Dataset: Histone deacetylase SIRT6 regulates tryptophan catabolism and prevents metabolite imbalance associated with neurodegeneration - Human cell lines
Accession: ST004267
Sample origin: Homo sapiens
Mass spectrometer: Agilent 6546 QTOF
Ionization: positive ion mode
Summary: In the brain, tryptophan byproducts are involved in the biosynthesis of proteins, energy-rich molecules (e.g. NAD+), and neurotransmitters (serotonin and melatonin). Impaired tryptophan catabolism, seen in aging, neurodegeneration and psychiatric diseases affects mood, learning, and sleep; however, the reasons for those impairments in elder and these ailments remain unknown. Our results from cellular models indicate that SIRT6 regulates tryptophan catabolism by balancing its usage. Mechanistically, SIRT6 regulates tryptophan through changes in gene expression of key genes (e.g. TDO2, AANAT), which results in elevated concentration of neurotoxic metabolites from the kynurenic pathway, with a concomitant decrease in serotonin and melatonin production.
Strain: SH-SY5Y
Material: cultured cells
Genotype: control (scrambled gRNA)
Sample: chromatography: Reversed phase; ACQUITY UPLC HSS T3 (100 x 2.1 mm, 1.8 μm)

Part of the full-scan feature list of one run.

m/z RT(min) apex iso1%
651.140 2.27 1.7e4 -
659.136 2.29 1.3e5 24
964.205 2.29 8.8e4 48
241.154 2.29 6.7e4 -
198.037 2.29 6.5e4 -
364.117 2.29 4.5e4 -
342.072 2.29 4.4e4 -
959.134 2.29 4.3e4 40
344.058 2.29 3.6e4 -
651.113 2.29 3.4e4 -
986.186 2.29 3.3e4 -
189.069 2.29 2.9e4 -
310.176 2.29 2.7e4 -
402.093 2.29 2.7e4 -
308.583 2.29 2.2e4 -
458.233 2.29 2.2e4 -
222.196 2.29 2.1e4 -
241.079 2.29 2.1e4 -
129.052 2.29 2.0e4 -
988.197 2.29 2.0e4 -
115.075 2.29 1.8e4 -
72.087 2.29 1.7e4 -
162.112 2.31 1.3e5 -
881.031 2.31 9.4e4 29
226.045 2.31 8.3e4 -
679.103 2.31 8.0e4 34
145.037 2.31 7.8e4 -
172.040 2.31 7.4e4 -
247.128 2.31 7.1e4 -
681.118 2.31 7.0e4 27
903.012 2.31 5.0e4 31
485.271 2.31 4.9e4 -
233.113 2.31 4.4e4 -
703.100 2.31 3.3e4 -
351.040 2.31 2.6e4 -
981.116 2.31 2.6e4 -
368.028 2.31 2.3e4 -
194.022 2.31 1.9e4 -
567.939 2.31 1.8e4 -
755.020 2.31 1.8e4 -
545.957 2.31 1.8e4 -
374.036 2.33 1.5e5 14
630.069 2.33 9.2e4 -
229.154 2.33 8.7e4 -
652.051 2.33 8.5e4 23
686.096 2.33 5.2e4 28
701.085 2.33 3.7e4 32
461.223 2.33 3.7e4 -
924.994 2.33 3.5e4 -
283.126 2.33 2.5e4 -
236.998 2.33 2.0e4 -
450.020 2.33 2.0e4 -
513.989 2.33 2.0e4 -
725.082 2.33 1.7e4 -
254.149 2.33 1.7e4 -
573.948 2.35 1.4e5 13
595.929 2.35 7.2e4 17
215.139 2.35 7.2e4 -
739.182 2.35 6.9e4 28
249.180 2.35 6.4e4 -
335.156 2.35 4.5e4 -
431.994 2.35 3.9e4 -
749.006 2.35 3.5e4 -
705.041 2.35 3.5e4 25
87.106 2.35 3.3e4 -
379.121 2.35 2.7e4 -
527.111 2.35 2.4e4 -
585.070 2.35 2.1e4 -
708.078 2.35 2.0e4 -
727.023 2.35 1.9e4 -
643.029 2.35 1.7e4 -
399.144 2.35 1.7e4 -
271.092 2.37 1.3e5 14
293.074 2.37 1.2e5 -
232.025 2.37 1.1e5 -
371.192 2.37 7.2e4 -
114.066 2.37 7.0e4 -
185.032 2.37 6.4e4 -
175.119 2.37 5.4e4 -
87.093 2.37 5.1e4 -
341.137 2.37 4.7e4 -
674.033 2.37 4.1e4 27
132.313 2.37 4.1e4 -
254.006 2.37 3.8e4 -
132.323 2.37 3.7e4 -
823.102 2.37 3.7e4 35
416.260 2.37 3.5e4 -
482.217 2.37 3.1e4 -
307.158 2.37 2.7e4 -
265.111 2.37 2.6e4 -
147.112 2.37 2.6e4 -
713.989 2.37 2.2e4 37
296.015 2.37 2.0e4 -
132.461 2.37 1.9e4 -
598.135 2.37 1.9e4 -
312.164 2.37 1.8e4 -
712.134 2.37 1.8e4 -
280.091 2.37 1.8e4 -
137.071 2.37 1.7e4 -
845.084 2.37 1.6e4 -
305.170 2.39 1.1e5 16
387.100 2.39 9.9e4 16
132.274 2.39 8.7e4 -
132.284 2.39 6.0e4 -
445.058 2.39 6.0e4 -
291.982 2.39 5.9e4 -
146.165 2.39 5.8e4 -
334.146 2.39 5.6e4 -
293.979 2.39 4.1e4 -
192.039 2.39 3.6e4 -
447.055 2.39 3.6e4 -
132.353 2.39 3.0e4 -
365.118 2.39 2.9e4 -
503.017 2.39 2.7e4 -
505.014 2.39 2.7e4 -
540.176 2.39 2.7e4 -
867.067 2.39 2.4e4 38
349.941 2.39 2.4e4 -
132.385 2.39 2.4e4 -
351.938 2.39 2.2e4 -
132.400 2.39 2.0e4 -
132.368 2.39 2.0e4 -
132.416 2.39 2.0e4 -
132.430 2.39 2.0e4 -
249.998 2.39 2.0e4 -
438.241 2.39 1.8e4 -
302.011 2.39 1.8e4 -
432.237 2.39 1.7e4 -
203.052 2.41 1.4e5 -
334.196 2.41 1.3e5 16
203.102 2.41 1.1e5 -
176.037 2.41 6.6e4 -
790.102 2.41 6.2e4 29
812.084 2.41 4.9e4 -
768.121 2.41 4.9e4 30
142.938 2.41 4.6e4 -
219.026 2.41 4.1e4 -
196.058 2.41 3.6e4 -
211.053 2.41 3.5e4 -
505.972 2.41 2.6e4 -
834.066 2.41 2.3e4 -
270.000 2.41 2.2e4 -
271.997 2.41 1.7e4 -
189.123 2.43 7.4e4 -
225.084 2.43 7.0e4 -
692.007 2.43 2.3e4 -
527.954 2.43 2.2e4 -
141.016 2.46 9.9e4 -
303.006 2.46 8.8e4 -
242.938 2.46 5.7e4 -
184.979 2.46 5.7e4 -
338.055 2.46 5.7e4 -
396.014 2.46 4.0e4 -
691.974 2.46 3.7e4 -
713.956 2.46 3.4e4 -
108.042 2.46 3.2e4 -
735.938 2.46 2.6e4 -
217.154 2.46 2.5e4 -
178.971 2.46 2.2e4 -
332.047 2.46 2.2e4 -
514.044 2.46 2.2e4 -
536.025 2.46 2.2e4 -
244.935 2.46 1.8e4 -
438.153 2.48 7.9e4 -
384.088 2.48 5.4e4 -
212.053 2.48 5.1e4 -
307.063 2.48 5.0e4 -
220.956 2.48 3.8e4 -
285.083 2.48 3.1e4 -
170.042 2.48 2.7e4 -
357.213 2.48 2.5e4 -
151.096 2.48 2.4e4 -
406.070 2.48 2.2e4 -
190.071 2.48 1.9e4 -
678.939 2.48 1.6e4 -
120.065 2.50 1.2e5 -
277.175 2.50 9.3e4 -
207.023 2.50 5.4e4 -
138.052 2.50 5.2e4 -
351.022 2.50 4.9e4 -
289.048 2.50 4.4e4 -
127.038 2.50 2.1e4 -
332.145 2.50 2.0e4 -
332.561 2.50 1.7e4 -
294.154 2.52 9.5e4 -
203.139 2.52 6.4e4 -
316.136 2.52 4.0e4 -
245.149 2.52 3.9e4 -
354.126 2.52 3.7e4 -
86.060 2.52 2.6e4 -
145.049 2.52 2.4e4 -
128.070 2.52 1.7e4 -
103.039 2.52 1.7e4 -
435.269 2.54 6.4e4 -
218.346 2.54 4.4e4 -
159.065 2.54 3.8e4 -
249.054 2.54 3.7e4 -
298.079 2.54 3.6e4 -
212.091 2.54 3.4e4 -
162.058 2.54 3.2e4 -
218.361 2.54 2.6e4 -
218.380 2.54 2.1e4 -
192.024 2.54 1.9e4 -
113.021 2.56 3.5e4 -
157.083 2.56 3.5e4 -
168.026 2.56 2.9e4 -
146.044 2.56 2.8e4 -
220.063 2.56 2.8e4 -
341.181 2.56 2.8e4 -
142.047 2.56 2.7e4 -
149.018 2.56 2.6e4 -
307.260 2.56 2.2e4 -
135.003 2.56 1.8e4 -
181.047 2.56 1.8e4 -
143.068 2.58 6.1e4 -
180.014 2.58 2.3e4 -
130.159 2.58 1.9e4 -
180.101 2.58 1.8e4 -
548.089 2.58 1.7e4 46
589.281 2.58 1.7e4 -
112.037 2.58 1.7e4 -
372.083 2.60 1.1e5 17
481.153 2.60 1.0e5 23
459.171 2.60 4.8e4 -
191.040 2.60 4.2e4 -
394.064 2.60 3.8e4 -
503.134 2.60 3.7e4 -
144.102 2.60 3.1e4 -
472.239 2.60 2.5e4 -
416.046 2.60 2.3e4 -
247.074 2.60 2.1e4 -
96.044 2.60 1.9e4 -
202.118 2.60 1.7e4 -
525.116 2.60 1.7e4 -
134.045 2.62 4.9e4 -
279.100 2.62 3.0e4 -
382.121 2.62 2.9e4 -
101.003 2.62 2.5e4 -
329.181 2.62 2.1e4 -
150.022 2.62 1.9e4 -
360.139 2.62 1.7e4 -
189.123 2.64 1.0e5 9
279.229 2.64 2.7e4 22
233.099 2.64 1.9e4 -
316.136 2.66 8.2e4 -
218.981 2.66 5.2e4 -
203.081 2.66 4.6e4 -
256.820 2.66 3.5e4 -
181.026 2.66 3.4e4 -
184.058 2.66 2.6e4 -
338.117 2.66 2.0e4 -
265.085 2.66 1.9e4 -
608.087 2.66 1.9e4 -
265.055 2.66 1.7e4 -
104.107 2.68 6.7e4 7
198.052 2.68 5.1e4 -
451.092 2.68 4.4e4 -
106.050 2.68 3.8e4 -
282.119 2.68 3.2e4 -
312.095 2.68 2.7e4 -
269.112 2.68 1.8e4 -
296.121 2.71 9.3e4 14
326.145 2.71 8.1e4 15
140.903 2.71 7.1e4 -
96.922 2.71 5.9e4 -
263.096 2.71 5.9e4 -
201.073 2.71 3.7e4 -
144.064 2.71 3.3e4 -
265.111 2.71 3.1e4 27
274.139 2.71 3.1e4 -
166.047 2.71 2.2e4 -
136.048 2.71 1.7e4 -
138.906 2.73 1.1e5 -
196.865 2.73 4.2e4 -
198.862 2.73 4.2e4 -
298.114 2.73 2.7e4 -
254.823 2.73 2.6e4 -
106.026 2.73 2.1e4 -
82.945 2.75 9.9e4 -
144.047 2.75 5.1e4 -
210.076 2.75 2.7e4 -
98.919 2.75 2.5e4 -
245.149 2.75 2.3e4 -
314.779 2.75 1.8e4 -
258.817 2.75 1.8e4 -
206.893 2.77 2.1e4 -
148.935 2.77 1.9e4 -
646.986 2.77 1.7e4 -
618.872 2.79 1.8e4 -
239.102 2.81 4.7e4 -
218.102 2.81 2.9e4 -
137.071 2.81 2.5e4 -
169.047 2.81 2.0e4 -
240.084 2.83 1.4e5 -
310.139 2.83 6.2e4 -
200.091 2.83 4.5e4 -
195.110 2.83 4.0e4 -
137.046 2.83 3.4e4 -
97.088 2.83 2.4e4 -
253.118 2.83 2.3e4 -
262.066 2.83 2.2e4 -
401.202 2.83 1.9e4 -
241.079 2.85 1.2e5 -
217.154 2.85 1.2e5 -
294.144 2.85 1.1e5 20
372.083 2.85 4.5e4 -
173.128 2.85 4.5e4 -
157.047 2.85 3.0e4 -
350.101 2.85 2.8e4 -
175.086 2.85 2.8e4 -
316.126 2.85 2.6e4 -
305.085 2.85 2.5e4 -
283.103 2.85 2.5e4 -
257.053 2.85 2.4e4 -
232.154 2.85 1.7e4 -
688.155 2.87 8.8e4 26
710.137 2.87 8.5e4 31
172.042 2.87 7.4e4 10
344.581 2.87 5.6e4 32
732.118 2.87 4.6e4 27
408.106 2.87 2.8e4 -
190.053 2.87 2.5e4 -
754.100 2.87 2.0e4 -
441.104 2.87 1.7e4 -
378.132 2.89 5.7e4 -
110.058 2.89 2.3e4 -
247.111 2.89 1.8e4 -
387.234 2.89 1.7e4 -
229.154 2.91 2.7e4 -
199.084 2.91 2.6e4 -
628.900 2.91 2.3e4 -
250.093 2.94 7.8e4 11
429.245 2.94 2.3e4 -
362.155 2.94 2.2e4 -
380.148 2.94 2.0e4 -
267.133 2.96 5.6e4 -
508.105 2.96 5.4e4 43
497.115 2.96 5.0e4 44
577.245 2.96 3.5e4 26
230.138 2.96 3.1e4 -
151.035 2.96 2.9e4 -
125.986 2.96 2.8e4 -
158.963 2.96 1.8e4 -
121.974 2.96 1.6e4 -
186.112 2.98 1.5e5 -
100.112 2.98 1.4e5 -
269.110 2.98 1.1e5 14
291.092 2.98 3.8e4 -
211.107 2.98 3.6e4 -
235.111 2.98 2.5e4 -
313.074 2.98 2.1e4 -
607.921 2.98 1.6e4 37
174.112 3.00 4.4e4 -
625.004 3.00 2.9e4 -
143.068 3.02 6.3e4 -
301.474 3.02 4.7e4 -
164.037 3.04 9.4e4 -
276.144 3.04 6.8e4 16
262.164 3.04 6.5e4 15
186.019 3.04 4.9e4 -
560.266 3.04 3.0e4 28
208.001 3.04 2.3e4 -
146.154 3.04 2.1e4 -
334.153 3.04 2.0e4 -
578.923 3.04 1.9e4 -
362.101 3.04 1.8e4 -
297.107 3.06 5.4e4 17
205.008 3.06 4.6e4 -
158.003 3.06 4.2e4 -
122.027 3.06 2.4e4 -
101.059 3.06 2.1e4 -
280.960 3.06 1.9e4 -
144.138 3.06 1.8e4 -
328.095 3.06 1.7e4 -
138.091 3.08 6.3e4 -
373.207 3.08 2.7e4 -
272.160 3.08 1.7e4 -
606.919 3.10 9.5e4 -
90.976 3.10 9.2e4 -
232.117 3.10 8.0e4 13
259.092 3.10 7.7e4 -
281.074 3.10 7.0e4 -
127.050 3.10 6.5e4 -
73.532 3.10 5.2e4 -
265.079 3.10 5.0e4 -
59.049 3.10 2.6e4 -
90.507 3.10 2.2e4 -
339.032 3.10 1.8e4 -
281.113 3.12 1.4e5 18
132.076 3.12 1.2e5 -
238.011 3.12 7.9e4 -
311.123 3.12 4.7e4 -
603.022 3.12 4.0e4 21
303.094 3.12 2.6e4 -
178.107 3.14 5.2e4 -
483.991 3.14 1.8e4 -
328.138 3.17 7.9e4 20
215.048 3.17 5.5e4 -
164.074 3.17 5.2e4 -
350.120 3.17 1.7e4 -
